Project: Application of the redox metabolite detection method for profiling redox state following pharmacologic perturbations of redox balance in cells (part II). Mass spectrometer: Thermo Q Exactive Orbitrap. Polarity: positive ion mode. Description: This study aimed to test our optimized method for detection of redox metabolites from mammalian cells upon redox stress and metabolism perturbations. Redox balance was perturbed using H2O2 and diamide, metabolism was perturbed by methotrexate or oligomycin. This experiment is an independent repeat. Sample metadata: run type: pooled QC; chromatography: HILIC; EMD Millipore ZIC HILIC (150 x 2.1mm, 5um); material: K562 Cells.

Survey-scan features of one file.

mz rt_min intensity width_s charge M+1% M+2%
139.075 14.72 3.5e4 28 - - -
155.118 14.72 3.4e4 22 - - -
189.134 14.75 4.5e5 22 1 9 -
212.105 14.75 4.4e4 9 - - -
358.233 14.75 3.9e4 31 - - -
215.157 14.75 3.5e4 9 - - -
142.948 14.79 2.9e5 261 - - -
714.724 14.79 6.0e4 9 - - -
434.334 14.79 4.3e4 42 - - -
200.938 14.79 4.3e4 66 - - -
100.076 14.79 3.8e4 66 - - -
250.188 14.83 4.2e4 33 - - -
198.112 14.83 3.7e4 22 - - -
201.972 14.94 9.4e4 208 - - -
238.180 14.94 6.0e4 147 - - -
260.879 14.94 4.8e4 57 - - -
238.898 14.94 4.4e4 83 - - -
223.954 14.97 7.6e4 239 - - -
155.106 14.97 6.3e4 527 - - -
445.119 14.97 4.3e4 44 - - -
277.179 14.97 3.6e4 24 - - -
164.067 15.01 1.1e5 254 - - -
220.925 15.01 5.5e4 103 - - -
144.138 15.05 4.3e4 215 - - -
168.147 15.08 4.4e4 136 - - -
448.362 15.08 3.8e4 48 - - -
182.928 15.08 3.4e4 61 - - -
198.905 15.12 7.3e4 182 - - -
428.275 15.12 6.5e4 147 - - -
195.974 15.12 5.1e4 232 - - -
153.127 15.12 4.4e4 48 - - -
177.148 15.12 4.2e4 44 - - -
464.372 15.12 4.1e4 116 - - -
230.175 15.12 4.0e4 48 - - -
174.992 15.12 3.9e4 114 - - -
253.179 15.12 3.7e4 134 - - -
374.062 15.12 3.7e4 22 - - -
89.107 15.12 3.5e4 20 - - -
227.175 15.12 3.4e4 42 - - -
130.159 15.16 4.6e5 241 - - -
